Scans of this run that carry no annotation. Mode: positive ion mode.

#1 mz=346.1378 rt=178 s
MZ: [195.091, 197.106, 209.069, 213.101, 223.086, 241.096, 242.099, 269.090, 270.093, 287.100, 288.106]
int: [11, 4, 7, 8, 12, 68, 13, 100, 17, 36, 6]

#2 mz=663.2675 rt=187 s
MZ: [126.016, 290.074, 295.154, 333.102, 335.144, 336.144, 337.167, 345.118, 350.091, 351.028, 351.056, 351.110, 352.112, 353.115, 353.153, 353.181, 355.107, 355.165, 366.084, 367.088, 369.121, 370.092, 370.131, 374.126, 387.134, 398.090, 416.097, 645.264]
int: [4, 5, 6, 13, 11, 5, 4, 6, 6, 7, 11, 100, 19, 8, 6, 6, 4, 12, 12, 4, 91, 6, 18, 7, 6, 5, 10, 6]

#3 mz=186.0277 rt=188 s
MZ: [114.953, 118.065, 130.981, 132.963, 133.007, 143.082, 149.010, 149.043, 151.001, 151.025, 167.010, 167.053, 168.051, 168.982, 169.033, 170.036, 171.032]
int: [8, 4, 5, 7, 6, 5, 6, 13, 6, 12, 9, 39, 14, 27, 100, 19, 9]

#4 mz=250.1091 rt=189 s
MZ: [126.020, 160.096, 161.091, 168.980, 169.027, 186.995, 188.969, 191.014, 205.004, 206.981, 223.013, 224.991, 225.984, 227.029, 230.975, 231.011, 241.021, 242.019, 243.001, 243.999, 245.004]
int: [9, 6, 3, 5, 3, 7, 6, 4, 8, 7, 6, 21, 4, 10, 4, 18, 41, 5, 100, 8, 6]

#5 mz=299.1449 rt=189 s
MZ: [105.068, 114.066, 117.069, 189.098, 193.089, 194.991, 199.100, 201.072, 203.101, 205.005, 213.105, 215.109, 223.049, 225.000, 227.101, 239.083, 240.088, 241.023, 241.063, 243.004, 243.103, 245.002, 245.115, 255.037, 261.002, 266.997, 283.026, 299.145]
int: [2, 3, 2, 2, 2, 3, 4, 2, 6, 3, 2, 2, 3, 2, 3, 2, 2, 11, 2, 7, 3, 2, 2, 3, 2, 3, 5, 100]

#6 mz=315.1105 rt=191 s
MZ: [133.103, 143.084, 147.115, 149.095, 157.101, 171.118, 185.131, 189.125, 195.110, 213.128, 214.128, 215.142, 217.122, 227.048, 231.140, 232.141, 235.133, 241.070, 241.122, 245.059, 249.149, 250.145, 259.083, 259.134, 260.132, 277.141, 298.096, 315.109]
int: [10, 13, 11, 13, 13, 39, 25, 11, 24, 32, 10, 18, 22, 14, 65, 13, 38, 11, 10, 13, 15, 10, 16, 23, 10, 15, 10, 100]

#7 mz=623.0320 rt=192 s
MZ: [125.990, 204.972, 247.931, 267.939, 269.935, 289.943, 290.929, 329.948, 331.954, 333.945, 351.961, 352.940, 353.953, 373.962, 393.969, 413.977, 415.972, 455.985, 457.985, 475.995, 477.988, 478.987, 494.014, 540.006, 541.008, 558.018, 559.016, 623.032]
int: [4, 4, 4, 4, 4, 6, 4, 4, 10, 4, 9, 3, 6, 5, 26, 16, 13, 19, 6, 21, 34, 4, 4, 99, 10, 33, 4, 100]

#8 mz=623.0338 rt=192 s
MZ: [125.991, 245.939, 269.937, 289.943, 290.928, 291.936, 309.954, 311.946, 331.951, 333.952, 349.968, 351.962, 352.945, 353.954, 373.961, 393.970, 395.964, 413.974, 415.975, 455.989, 457.987, 475.995, 477.988, 478.993, 540.007, 541.009, 558.016, 623.033]
int: [5, 4, 8, 6, 5, 5, 4, 4, 10, 5, 4, 9, 5, 8, 5, 24, 4, 12, 15, 22, 7, 21, 39, 5, 100, 10, 32, 84]

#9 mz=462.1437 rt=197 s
MZ: [173.056, 231.051, 239.055, 267.100, 281.099, 289.109, 292.115, 293.079, 299.115, 318.182, 334.102, 354.065, 356.091, 372.081, 372.116, 373.066, 374.083, 390.091, 391.091, 392.099, 399.096, 400.087, 408.095, 416.109, 444.074, 444.145, 460.252, 462.146]
int: [3, 4, 4, 4, 5, 3, 3, 3, 4, 3, 3, 3, 3, 17, 4, 6, 6, 11, 5, 4, 3, 3, 4, 7, 3, 13, 5, 100]

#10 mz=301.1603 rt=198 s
MZ: [107.088, 135.077, 145.099, 175.112, 185.096, 197.100, 210.088, 213.100, 220.106, 221.112, 226.070, 227.067, 229.067, 239.125, 241.026, 241.090, 243.109, 244.113, 245.110, 247.089, 255.114, 256.091, 265.114, 267.050, 275.099, 294.030, 299.150, 301.158]
int: [6, 17, 7, 8, 7, 10, 8, 13, 6, 7, 8, 8, 6, 7, 7, 24, 29, 10, 8, 11, 7, 16, 6, 7, 6, 6, 7, 100]

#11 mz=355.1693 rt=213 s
MZ: [133.063, 133.097, 148.002, 160.071, 163.002, 171.974, 173.038, 187.119, 195.080, 196.179, 197.962, 203.087, 214.985, 223.072, 223.966, 224.979, 225.075, 233.144, 251.072, 251.968, 269.111, 279.968, 280.175, 293.082, 311.179, 329.122, 350.107, 355.171]
int: [2, 1, 9, 2, 1, 2, 1, 1, 1, 1, 2, 1, 1, 3, 4, 1, 1, 1, 2, 3, 1, 1, 1, 1, 12, 1, 1, 100]

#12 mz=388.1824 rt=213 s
MZ: [107.084, 147.079, 149.022, 161.097, 184.102, 189.096, 197.073, 205.118, 214.117, 237.141, 238.093, 239.151, 255.150, 265.131, 273.156, 283.144, 284.153, 285.159, 295.125, 311.041, 311.136, 312.143, 327.075, 329.080, 329.148, 330.074, 330.150, 362.095]
int: [3, 6, 4, 4, 4, 5, 5, 5, 5, 8, 4, 8, 4, 5, 7, 39, 5, 4, 3, 4, 100, 27, 10, 8, 93, 4, 13, 4]

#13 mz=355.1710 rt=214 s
MZ: [105.062, 117.040, 119.076, 129.058, 133.097, 135.078, 145.100, 147.080, 147.999, 156.085, 159.115, 169.097, 187.108, 196.073, 196.124, 196.169, 197.172, 206.061, 214.181, 215.184, 218.048, 223.969, 224.978, 239.172, 297.121, 311.183, 312.191, 355.170]
int: [2, 2, 2, 3, 2, 2, 2, 2, 3, 2, 2, 2, 3, 2, 2, 10, 2, 2, 6, 2, 2, 8, 2, 3, 2, 14, 2, 100]

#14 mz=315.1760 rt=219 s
MZ: [211.125, 213.124, 213.145, 227.121, 229.132, 239.118, 257.127, 258.131, 313.161, 315.177]
int: [6, 4, 3, 3, 8, 4, 100, 17, 12, 38]

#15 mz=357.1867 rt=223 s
MZ: [95.091, 126.020, 132.055, 135.079, 137.028, 147.079, 147.985, 148.002, 149.100, 163.072, 171.116, 175.110, 189.122, 190.119, 199.102, 217.128, 234.132, 237.080, 259.168, 278.165, 281.111, 285.095, 286.076, 299.134, 302.123, 355.144, 355.173, 357.185]
int: [3, 7, 3, 5, 3, 5, 3, 9, 3, 6, 7, 3, 12, 3, 3, 5, 4, 3, 4, 3, 4, 3, 3, 3, 3, 3, 3, 100]

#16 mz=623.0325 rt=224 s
MZ: [247.930, 269.933, 287.951, 289.944, 290.925, 309.955, 329.948, 331.949, 333.948, 351.958, 353.945, 354.940, 373.965, 393.971, 395.973, 413.978, 415.972, 455.987, 457.976, 475.994, 477.989, 478.990, 540.005, 541.012, 557.917, 558.012, 559.015, 623.032]
int: [4, 7, 6, 8, 4, 6, 4, 16, 5, 13, 5, 4, 5, 27, 4, 20, 14, 16, 5, 31, 44, 5, 100, 11, 5, 34, 6, 98]

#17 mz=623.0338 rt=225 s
MZ: [245.939, 289.941, 290.923, 291.940, 311.947, 329.959, 331.952, 333.948, 351.955, 352.945, 353.956, 373.958, 393.970, 395.966, 413.970, 415.969, 416.960, 455.989, 456.993, 457.978, 475.996, 477.987, 478.985, 540.007, 541.016, 558.013, 559.022, 623.032]
int: [4, 6, 5, 6, 4, 8, 9, 5, 9, 4, 8, 4, 28, 5, 15, 17, 4, 19, 4, 7, 23, 42, 4, 100, 12, 30, 5, 94]

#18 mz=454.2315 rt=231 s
MZ: [115.050, 121.064, 124.048, 147.078, 159.078, 170.055, 171.061, 172.070, 185.097, 187.078, 196.068, 223.111, 250.135, 265.155, 266.159, 267.171, 268.170, 277.150, 283.167, 284.204, 294.188, 295.169, 312.193, 426.236, 436.219, 437.226, 439.214, 454.231]
int: [4, 2, 1, 5, 2, 44, 7, 7, 2, 3, 2, 2, 2, 9, 2, 3, 2, 3, 1, 3, 2, 3, 7, 2, 3, 2, 2, 100]

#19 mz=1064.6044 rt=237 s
MZ: [337.255, 415.325, 433.333, 434.337, 462.266, 463.268, 464.272, 480.276, 481.279, 482.273, 498.288, 499.213, 499.291, 500.287, 513.279, 516.296, 517.302, 518.299, 984.650, 985.652, 986.652, 1064.609]
int: [3, 6, 8, 3, 75, 22, 7, 77, 21, 6, 100, 3, 28, 9, 3, 75, 21, 7, 31, 26, 8, 5]

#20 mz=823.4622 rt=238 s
MZ: [379.297, 397.308, 398.313, 415.318, 416.322, 417.325, 433.329, 434.332, 435.336, 451.340, 452.345, 469.350, 470.354, 495.276, 496.278, 513.286, 514.289, 531.297, 532.301, 549.307]
int: [3, 11, 3, 94, 28, 5, 100, 31, 5, 16, 5, 14, 4, 12, 4, 21, 6, 10, 3, 10]

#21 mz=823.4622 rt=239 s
MZ: [159.101, 379.295, 397.308, 398.311, 415.319, 416.322, 417.324, 433.329, 434.333, 435.336, 451.340, 452.344, 469.351, 470.355, 495.277, 496.277, 513.286, 514.290, 531.298, 549.308]
int: [3, 3, 11, 3, 97, 29, 5, 100, 32, 5, 16, 5, 13, 5, 11, 3, 19, 6, 9, 9]

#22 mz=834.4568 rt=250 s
MZ: [159.101, 397.312, 398.313, 415.318, 416.322, 417.328, 433.330, 434.332, 451.341, 452.339, 469.351, 470.349, 473.323, 474.323, 486.378, 491.334, 492.337, 493.340, 495.275, 513.286, 514.295, 531.292, 549.314, 550.312, 566.336, 571.290, 572.296, 573.292]
int: [4, 11, 4, 99, 26, 4, 100, 34, 17, 5, 22, 5, 56, 16, 6, 90, 24, 5, 13, 21, 8, 9, 7, 5, 8, 41, 10, 5]

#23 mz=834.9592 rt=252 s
MZ: [265.141, 379.291, 397.311, 398.308, 415.318, 416.322, 417.328, 433.330, 434.333, 435.343, 451.336, 452.348, 455.311, 469.349, 470.357, 473.321, 474.326, 491.331, 492.336, 493.342, 495.275, 513.284, 514.294, 531.298, 549.307, 571.290, 572.283, 573.291]
int: [4, 5, 12, 4, 100, 30, 6, 96, 32, 5, 15, 7, 4, 17, 6, 52, 18, 81, 26, 5, 7, 17, 8, 9, 7, 39, 11, 4]

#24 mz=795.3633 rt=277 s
MZ: [265.112, 283.120, 291.089, 292.091, 309.100, 310.103, 311.113, 327.111, 329.126, 332.116, 443.311, 444.316, 461.322, 462.327, 543.224, 544.228, 545.240, 546.248]
int: [9, 15, 75, 10, 100, 14, 8, 5, 8, 6, 11, 4, 28, 8, 27, 8, 21, 4]

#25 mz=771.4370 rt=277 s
MZ: [209.047, 253.192, 281.226, 291.089, 309.097, 367.299, 368.300, 385.309, 386.313, 387.313, 403.319, 404.322, 465.265, 466.269, 483.271, 484.274, 486.267, 504.276, 522.279]
int: [6, 7, 3, 8, 9, 26, 5, 100, 25, 3, 34, 7, 15, 5, 12, 4, 6, 3, 3]

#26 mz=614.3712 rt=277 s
MZ: [112.039, 130.049, 133.102, 145.100, 147.116, 157.097, 159.083, 159.113, 162.023, 180.030, 213.166, 215.177, 253.193, 254.197, 255.207, 271.198, 281.227, 362.196, 363.303, 381.315, 382.314, 413.286, 414.290, 431.297, 432.300, 435.269, 436.274, 578.343]
int: [8, 100, 7, 7, 6, 9, 8, 12, 46, 11, 11, 7, 26, 8, 9, 8, 10, 11, 33, 30, 9, 44, 17, 31, 8, 17, 9, 8]

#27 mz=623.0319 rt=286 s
MZ: [125.989, 269.935, 287.946, 289.943, 290.927, 291.939, 311.949, 329.951, 331.953, 333.948, 351.960, 352.944, 353.957, 373.963, 393.970, 395.966, 413.976, 415.973, 455.987, 457.983, 475.993, 477.990, 478.984, 540.006, 541.008, 558.017, 559.018, 623.031]
int: [4, 4, 5, 6, 5, 5, 4, 4, 13, 5, 9, 4, 5, 5, 25, 4, 15, 12, 20, 7, 24, 38, 5, 100, 11, 33, 5, 93]

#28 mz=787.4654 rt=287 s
MZ: [149.129, 209.151, 215.175, 231.176, 253.199, 255.161, 353.314, 363.300, 364.305, 371.327, 372.331, 381.312, 382.315, 399.228, 399.324, 400.327, 417.336, 418.336, 479.283, 480.279, 497.295]
int: [3, 3, 4, 5, 6, 5, 4, 7, 3, 16, 3, 49, 13, 4, 100, 26, 37, 12, 8, 3, 8]

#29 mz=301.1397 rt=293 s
MZ: [105.070, 123.081, 128.064, 131.085, 133.063, 135.079, 141.068, 143.082, 145.102, 146.103, 147.072, 147.117, 155.075, 158.109, 167.083, 174.139, 183.955, 185.114, 187.113, 189.087, 197.126, 214.093, 227.127, 243.036, 259.038, 268.085, 283.144, 301.140]
int: [12, 6, 9, 8, 6, 8, 6, 12, 7, 11, 7, 8, 6, 5, 5, 6, 5, 5, 6, 6, 10, 6, 5, 5, 6, 10, 8, 100]

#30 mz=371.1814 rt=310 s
MZ: [159.114, 167.177, 197.066, 257.192, 267.183, 269.202, 285.201, 311.220, 313.074, 313.109, 313.190, 314.192, 327.199, 355.267, 369.220, 371.182]
int: [3, 5, 4, 3, 4, 3, 3, 4, 3, 4, 100, 23, 4, 6, 3, 24]

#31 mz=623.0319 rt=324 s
MZ: [125.990, 204.971, 289.937, 290.929, 291.943, 329.963, 331.950, 333.952, 351.958, 352.950, 353.953, 393.967, 395.964, 413.975, 415.970, 416.963, 455.986, 457.979, 475.992, 477.987, 478.986, 539.897, 540.007, 541.008, 558.017, 559.020, 602.024, 623.031]
int: [4, 4, 6, 5, 4, 5, 8, 5, 7, 3, 4, 21, 5, 11, 12, 4, 19, 7, 21, 36, 4, 6, 100, 12, 33, 5, 5, 92]

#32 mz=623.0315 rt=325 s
MZ: [125.990, 245.937, 247.932, 287.945, 289.943, 291.940, 292.921, 311.948, 329.958, 331.952, 333.953, 351.961, 373.960, 393.967, 413.976, 415.971, 416.953, 455.983, 457.982, 475.994, 477.988, 478.989, 540.005, 541.008, 558.014, 559.026, 602.029, 623.031]
int: [4, 5, 4, 6, 10, 6, 4, 7, 4, 14, 5, 12, 4, 26, 16, 13, 5, 18, 8, 28, 37, 5, 100, 12, 42, 5, 4, 97]

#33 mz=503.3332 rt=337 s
MZ: [119.087, 120.090, 123.113, 140.068, 149.130, 151.073, 165.163, 184.097, 185.042, 189.163, 191.102, 210.043, 271.205, 279.220, 373.253, 381.170, 393.653, 423.266, 428.293, 441.271, 442.271, 445.197, 445.245, 446.306, 447.317, 485.303, 501.233, 503.334]
int: [4, 4, 7, 4, 5, 4, 4, 5, 3, 7, 3, 5, 4, 4, 5, 4, 4, 7, 4, 12, 7, 4, 5, 4, 6, 5, 3, 100]

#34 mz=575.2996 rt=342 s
MZ: [141.019, 142.937, 144.926, 161.128, 201.162, 271.197, 381.305, 382.315, 492.339, 575.297]
int: [2, 69, 2, 2, 2, 2, 5, 2, 4, 100]

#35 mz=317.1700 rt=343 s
MZ: [95.089, 107.073, 122.105, 131.038, 133.100, 137.057, 159.118, 161.104, 163.029, 172.130, 195.079, 207.025, 208.028, 223.071, 224.057, 225.008, 225.043, 226.051, 227.013, 227.042, 247.044, 255.088, 267.002, 269.190, 275.123, 299.068, 315.213, 317.166]
int: [7, 5, 4, 4, 7, 4, 7, 5, 5, 4, 5, 6, 6, 11, 5, 18, 100, 28, 8, 16, 4, 5, 4, 9, 9, 9, 4, 4]

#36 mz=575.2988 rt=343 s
MZ: [142.900, 142.936, 144.935, 149.120, 173.133, 185.131, 189.163, 201.165, 203.141, 203.183, 229.188, 253.188, 255.211, 271.187, 271.201, 273.217, 317.166, 365.322, 381.319, 383.321, 385.310, 385.349, 491.327, 492.349, 493.330, 555.167, 575.299]
int: [2, 65, 3, 3, 2, 3, 2, 2, 3, 2, 2, 3, 3, 2, 3, 2, 3, 4, 2, 6, 2, 2, 4, 5, 5, 2, 100]

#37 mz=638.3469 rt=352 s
MZ: [95.084, 123.116, 130.047, 131.052, 140.045, 147.109, 148.056, 149.034, 169.049, 172.061, 177.030, 178.022, 178.990, 185.034, 186.023, 199.075, 200.024, 213.031, 231.044, 241.084, 243.039, 246.035, 271.217, 288.059, 306.074, 330.078, 348.091, 463.304]
int: [11, 10, 63, 11, 7, 7, 8, 13, 10, 16, 100, 13, 7, 11, 7, 16, 8, 19, 14, 14, 37, 9, 8, 16, 20, 13, 28, 19]

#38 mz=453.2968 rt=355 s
MZ: [119.086, 161.090, 186.018, 186.129, 194.041, 211.024, 241.093, 243.045, 283.237, 328.275, 435.279, 435.369, 436.289, 453.296]
int: [6, 4, 4, 4, 4, 4, 4, 4, 4, 5, 11, 5, 7, 100]

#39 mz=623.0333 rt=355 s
MZ: [125.991, 227.988, 269.935, 287.948, 289.940, 291.944, 309.953, 331.949, 333.947, 351.958, 353.956, 373.966, 391.980, 393.970, 395.968, 413.975, 415.969, 416.963, 455.984, 457.981, 475.993, 477.983, 478.974, 540.008, 541.008, 558.016, 559.022, 623.031]
int: [3, 3, 5, 4, 8, 5, 4, 16, 4, 9, 6, 4, 4, 20, 5, 13, 19, 4, 20, 6, 19, 37, 4, 99, 17, 36, 4, 100]

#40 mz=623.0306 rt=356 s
MZ: [125.989, 204.975, 269.938, 287.947, 289.946, 290.921, 291.942, 329.962, 331.956, 333.945, 351.956, 353.956, 391.977, 393.966, 395.964, 411.981, 413.973, 415.969, 455.988, 457.981, 475.994, 477.989, 478.990, 493.992, 540.005, 541.009, 558.016, 623.031]
int: [6, 5, 7, 6, 9, 5, 9, 5, 12, 4, 9, 5, 5, 21, 5, 5, 15, 9, 20, 7, 26, 39, 4, 5, 100, 10, 34, 86]

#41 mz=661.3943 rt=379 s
MZ: [135.006, 149.055, 157.005, 164.925, 179.082, 190.955, 195.965, 202.966, 217.032, 325.056, 326.085, 335.120, 351.232, 353.259, 357.082, 435.221, 467.349, 468.356, 469.358, 483.386, 485.181, 485.222, 485.358, 486.363, 487.360, 593.245, 617.366, 661.403]
int: [7, 4, 5, 5, 4, 5, 4, 4, 34, 5, 4, 12, 5, 4, 5, 5, 41, 10, 6, 4, 6, 4, 100, 61, 10, 4, 5, 11]

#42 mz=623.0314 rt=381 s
MZ: [165.090, 247.068, 269.942, 274.929, 287.946, 289.946, 290.924, 291.938, 292.919, 331.953, 333.942, 351.959, 353.958, 371.969, 373.966, 393.967, 413.977, 415.967, 427.361, 455.987, 457.982, 475.995, 477.988, 478.987, 540.006, 541.004, 558.013, 623.034]
int: [17, 4, 7, 4, 6, 9, 4, 4, 4, 14, 4, 10, 6, 5, 6, 23, 16, 16, 4, 17, 7, 22, 40, 5, 100, 13, 26, 86]

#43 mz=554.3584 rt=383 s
MZ: [107.083, 216.186, 301.119, 345.140, 353.224, 431.310, 433.304, 439.330, 449.323, 450.300, 455.359, 457.325, 459.298, 475.341, 476.344, 477.310, 478.314, 495.163, 495.222, 495.320, 496.257, 496.323, 497.328, 508.307]
int: [4, 5, 3, 3, 7, 7, 4, 6, 13, 3, 4, 6, 5, 8, 5, 40, 7, 4, 8, 100, 10, 36, 12, 4]

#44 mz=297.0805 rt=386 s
MZ: [107.083, 118.073, 121.099, 152.996, 225.003, 225.042, 226.036, 227.029, 235.204, 247.008, 248.987, 250.133, 254.252, 254.282, 255.290, 256.086, 265.015, 266.022, 266.997, 267.970, 268.005, 281.052, 283.030, 284.024, 285.004, 285.034, 290.013]
int: [11, 10, 10, 9, 9, 33, 13, 10, 9, 12, 11, 9, 16, 16, 11, 9, 24, 10, 47, 12, 14, 37, 100, 43, 27, 22, 9]

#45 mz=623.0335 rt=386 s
MZ: [125.992, 269.933, 287.943, 291.933, 311.945, 331.953, 333.942, 351.961, 353.940, 371.960, 373.960, 393.968, 395.969, 413.971, 415.968, 416.949, 455.991, 457.988, 475.993, 477.987, 478.983, 539.911, 540.003, 540.958, 541.015, 558.019, 559.029, 623.031]
int: [6, 6, 6, 4, 5, 9, 5, 10, 6, 4, 6, 19, 6, 13, 15, 5, 24, 6, 21, 36, 6, 6, 89, 4, 12, 29, 5, 100]

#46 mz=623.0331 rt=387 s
MZ: [125.989, 165.091, 245.939, 287.949, 289.940, 290.932, 291.941, 329.953, 331.956, 333.947, 351.962, 353.953, 393.969, 395.966, 413.978, 415.968, 455.983, 457.984, 475.994, 477.001, 477.987, 478.968, 540.004, 541.009, 557.934, 558.018, 559.017, 623.032]
int: [6, 15, 4, 5, 11, 7, 6, 5, 10, 5, 8, 5, 26, 4, 19, 17, 18, 7, 28, 7, 44, 4, 100, 6, 6, 32, 6, 93]

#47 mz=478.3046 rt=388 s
MZ: [135.115, 137.133, 147.113, 173.098, 181.103, 202.039, 205.191, 213.076, 227.079, 239.054, 254.201, 265.136, 269.125, 283.094, 283.142, 284.146, 295.141, 296.138, 317.189, 351.144, 351.197, 352.204, 373.260, 381.300, 391.152, 419.226, 419.275, 420.265]
int: [10, 11, 10, 10, 13, 15, 10, 23, 100, 10, 10, 12, 25, 13, 44, 20, 51, 14, 16, 14, 16, 10, 14, 11, 19, 20, 85, 25]

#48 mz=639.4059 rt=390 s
MZ: [113.011, 137.097, 141.021, 142.022, 165.059, 165.090, 166.093, 184.071, 191.105, 199.113, 201.124, 203.104, 203.143, 205.120, 219.140, 233.131, 243.137, 261.183, 264.285, 289.221, 417.310, 427.355, 445.287, 445.334, 445.365, 446.373, 637.103, 639.399]
int: [6, 5, 16, 7, 11, 100, 14, 5, 11, 5, 5, 12, 9, 17, 6, 6, 7, 5, 7, 7, 7, 12, 5, 10, 17, 7, 6, 51]

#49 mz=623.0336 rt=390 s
MZ: [165.090, 166.093, 191.105, 205.123, 287.949, 289.937, 291.938, 329.959, 331.952, 351.959, 352.941, 354.936, 371.966, 391.973, 393.967, 395.964, 413.975, 415.968, 445.369, 455.989, 457.982, 475.991, 477.986, 540.005, 541.013, 558.021, 559.023, 623.030]
int: [29, 4, 4, 5, 5, 12, 5, 6, 12, 9, 5, 4, 4, 4, 20, 6, 15, 16, 4, 24, 5, 18, 40, 100, 10, 38, 5, 92]

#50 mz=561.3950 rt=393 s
MZ: [142.934, 215.187, 220.925, 241.201, 297.247, 366.345, 517.140, 539.251, 549.161, 561.396]
int: [18, 5, 5, 6, 5, 6, 5, 5, 5, 100]

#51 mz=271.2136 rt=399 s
MZ: [105.064, 118.997, 155.028, 158.082, 159.091, 160.094, 171.093, 172.078, 172.096, 173.111, 185.110, 271.216]
int: [3, 3, 3, 9, 11, 3, 8, 3, 5, 3, 3, 100]

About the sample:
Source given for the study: animalia
Acquired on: maXis
Preparation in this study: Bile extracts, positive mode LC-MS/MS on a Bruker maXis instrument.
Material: bile
Method: positive mode LC-MS/MS, maXis
Data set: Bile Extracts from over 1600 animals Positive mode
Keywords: Bile Acids, Animals, Bile Salts
Repository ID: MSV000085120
